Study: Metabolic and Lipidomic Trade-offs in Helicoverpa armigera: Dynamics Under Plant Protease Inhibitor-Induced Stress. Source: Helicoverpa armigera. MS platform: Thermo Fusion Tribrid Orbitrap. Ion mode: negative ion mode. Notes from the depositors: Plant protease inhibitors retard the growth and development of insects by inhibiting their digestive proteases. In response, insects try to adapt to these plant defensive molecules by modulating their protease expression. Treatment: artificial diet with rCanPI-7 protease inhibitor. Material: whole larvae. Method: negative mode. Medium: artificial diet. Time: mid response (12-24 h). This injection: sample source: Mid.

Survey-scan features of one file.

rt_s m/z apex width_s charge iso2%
467 687.2698 5.7e4 32 1 35
467 493.3579 5.0e4 14 - -
467 755.2574 4.1e4 32 1 -
467 527.3289 2.2e4 18 - -
467 493.3642 2.2e4 27 - -
467 397.3323 2.1e4 14 - -
467 713.2729 1.7e4 27 - -
467 959.2198 1.6e4 39 - -
467 757.3628 9.7e3 12 - -
469 511.3102 8.5e4 20 1 -
469 578.3136 5.7e4 36 1 -
469 646.3017 1.4e4 28 - -
469 985.2218 9.8e3 23 - -
470 929.5795 4.6e4 14 1 -
470 834.2771 4.1e4 36 1 -
470 494.3568 4.0e4 18 1 -
470 849.2479 1.2e4 30 - -
472 858.5509 5.5e4 21 1 -
472 970.2516 1.9e4 39 - -
474 507.3515 1.3e4 18 - -
474 824.2481 1.3e4 37 - -
476 752.4878 4.3e4 23 1 -
476 836.5668 3.6e4 14 1 -
476 748.5141 2.0e4 12 1 -
476 978.5312 2.0e4 21 1 -
476 908.5273 1.5e4 23 1 -
476 1038.2385 1.4e4 36 - -
476 1046.5176 9.4e3 23 - -
478 1091.5775 1.0e5 12 1 31
478 579.3608 8.3e4 14 1 33
478 994.5904 5.3e4 12 1 18
478 826.4674 5.3e4 23 1 14
478 703.3673 5.2e4 14 1 -
478 1014.4789 3.2e4 73 - -
478 606.3798 3.0e4 18 1 -
478 1045.5877 2.5e4 11 1 -
478 671.2969 2.4e4 14 1 -
478 910.5436 2.4e4 21 1 -
478 1059.5073 2.4e4 12 1 -
478 1034.6762 2.3e4 16 1 -
478 569.4788 1.2e4 14 - -
478 877.4878 1.0e4 25 - -
479 754.5039 6.4e4 29 1 -
479 823.2448 3.5e4 36 - -
479 539.4321 1.8e4 32 - -
479 543.3837 1.7e4 13 - -
479 1105.2231 1.7e4 39 1 -
479 757.2532 1.6e4 34 - -
479 1173.2104 9.7e3 39 - -
481 969.2482 4.2e4 37 - -
481 891.2322 2.3e4 37 1 -
481 587.4322 1.7e4 41 1 -
481 719.5109 1.5e4 20 1 -
481 494.3214 1.4e4 13 - -
481 585.4745 1.0e4 18 - -
481 822.4913 9.8e3 25 - -
483 615.4052 3.1e4 16 1 -
483 705.5323 2.7e4 30 - -
483 1037.2354 2.6e4 41 - -
483 1082.4661 1.8e4 66 - -
483 509.3397 1.7e4 25 - -
483 728.4874 1.6e4 20 - -
483 979.5788 1.4e4 14 1 -
483 853.4880 1.3e4 21 - -
483 729.3829 1.1e4 12 - -
485 595.4958 3.2e4 18 1 -
485 605.3765 1.7e4 14 - -
485 976.5147 9.7e3 25 - -
487 494.3596 2.2e4 21 - -
487 631.4697 2.0e4 18 1 -
487 993.5948 1.0e4 18 - -
488 563.3405 2.2e4 18 1 -
488 1027.2069 1.4e4 41 - -
488 651.4957 1.2e4 12 - -
488 631.3275 1.0e4 16 - -
492 760.5196 3.2e4 18 1 -
492 657.4853 1.9e4 29 1 -
492 572.8524 1.6e4 45 - -
494 561.2661 8.3e4 16 1 33
494 611.4901 1.5e4 20 - -
494 355.2854 1.4e4 18 - -
494 640.8398 1.3e4 39 - -
494 736.4925 1.1e4 21 - -
495 659.4509 7.4e4 29 - -
495 727.4383 3.7e4 27 - -
495 985.6047 3.4e4 11 1 -
495 650.8687 3.0e4 93 - -
495 795.4258 2.5e4 25 1 -
495 863.4130 1.9e4 30 - -
495 590.9026 1.1e4 95 - -
495 383.3530 9.8e3 21 - -
497 724.8729 7.0e4 97 - -
497 683.5007 2.7e4 12 1 -
497 718.8560 2.1e4 27 - -
497 636.8279 2.1e4 25 - -
497 931.4006 1.5e4 34 - -
497 609.3923 1.2e4 9 - -
497 593.4059 1.1e4 11 - -
497 709.4899 9.9e3 34 - -
497 649.4218 9.7e3 25 - -
499 1033.6260 5.9e4 11 1 24
499 987.6203 4.9e4 12 1 21
499 1095.6410 3.6e4 12 1 26
499 745.4990 2.5e4 16 1 -
499 1023.5969 1.8e4 12 1 44
499 813.4864 1.8e4 20 1 -
499 619.4219 1.7e4 14 - -
499 850.8188 1.5e4 25 - -
499 740.8469 1.4e4 91 - -
499 594.8428 1.3e4 36 - -
499 523.0895 1.1e4 112 - -
499 881.4736 1.0e4 18 - -
499 708.8272 9.8e3 29 - -
499 1017.4486 9.8e3 9 - -
499 1003.4470 9.4e3 57 - -
501 713.5213 5.6e4 16 1 -
501 860.8478 2.2e4 21 - -
501 728.4416 1.6e4 27 - -
501 570.8369 1.6e4 32 - -
501 928.8345 1.1e4 14 - -
501 999.3871 9.7e3 25 - -
501 635.4168 9.7e3 14 - -
503 578.8690 9.0e4 101 - -
503 771.5147 4.4e4 16 - -
503 512.8783 3.3e4 102 - -
503 604.8719 3.2e4 102 - -
503 1081.4626 2.9e4 80 - -
503 839.5020 2.5e4 18 1 -
503 672.8595 2.2e4 93 - -
503 648.8532 2.2e4 95 - -
503 568.8404 2.1e4 93 - -
503 907.4897 1.8e4 18 1 -
503 537.9006 1.8e4 101 - -
503 504.8644 1.7e4 34 - -
503 975.4764 1.4e4 16 - -
503 638.8246 1.2e4 36 - -
503 786.8436 1.1e4 30 - -
503 607.4698 1.1e4 12 - -
503 706.8121 9.6e3 18 - -
504 580.8655 2.8e4 99 - -
504 469.9129 2.4e4 101 - -
504 911.5686 1.5e4 9 - -
504 434.8623 1.4e4 88 - -
504 663.4224 1.2e4 34 - -
504 265.9507 1.1e4 84 - -
504 435.8939 9.9e3 36 - -
504 864.4159 9.9e3 21 - -
504 772.8026 9.6e3 21 - -
506 514.8934 5.9e4 102 - -
506 432.8652 1.9e4 95 - -
506 807.4727 1.6e4 21 - -
506 296.8902 1.3e4 102 - -
506 603.4053 1.2e4 20 - -
506 395.2778 1.2e4 20 - -
506 891.5263 1.0e4 9 - -
506 366.8747 9.6e3 88 - -
508 376.9036 3.5e4 97 - -
508 660.4543 2.9e4 29 - -
508 400.9093 2.6e4 93 - -
508 1079.6461 2.5e4 12 1 -
508 1167.6983 2.2e4 12 1 -
508 333.9381 1.8e4 97 - -
508 595.4346 1.7e4 34 - -
508 553.4477 1.7e4 18 - -
508 1093.6255 1.6e4 11 1 -
508 364.8777 1.6e4 101 - -
508 751.4460 1.2e4 18 - -
508 575.4580 1.2e4 36 - -
508 458.8886 1.1e4 82 - -
508 622.7929 1.1e4 57 - -
508 377.3061 1.0e4 9 - -
510 374.9065 9.2e4 102 - -
510 721.5265 8.6e4 23 1 13
510 306.9191 8.1e4 106 - -
510 627.4400 7.0e4 9 1 29
510 1013.4753 5.8e4 75 - -
510 666.4536 5.4e4 5 - -
510 609.4740 4.5e4 29 1 -
510 683.4661 3.3e4 13 1 -
510 473.2827 2.7e4 18 1 -
510 455.1021 2.7e4 120 - -
510 807.5244 2.6e4 13 1 -
510 361.1632 2.6e4 14 - -
510 1149.4499 2.5e4 55 1 40
510 428.1872 2.5e4 18 - -
510 710.4849 2.4e4 11 1 -
510 654.4591 2.4e4 7 - -
510 341.1089 2.4e4 135 - -
510 629.4563 2.2e4 13 - -
510 236.1054 2.1e4 20 - -
510 381.1952 2.0e4 9 - -
510 459.1432 2.0e4 9 - -
510 583.4584 2.0e4 14 1 -
510 1197.7094 1.9e4 7 - -
510 329.2698 1.9e4 18 - -
510 789.5176 1.8e4 21 1 -
510 603.4396 1.8e4 16 - -
510 458.1449 1.7e4 9 - -
510 1187.6807 1.6e4 7 - -
510 465.3410 1.6e4 16 - -
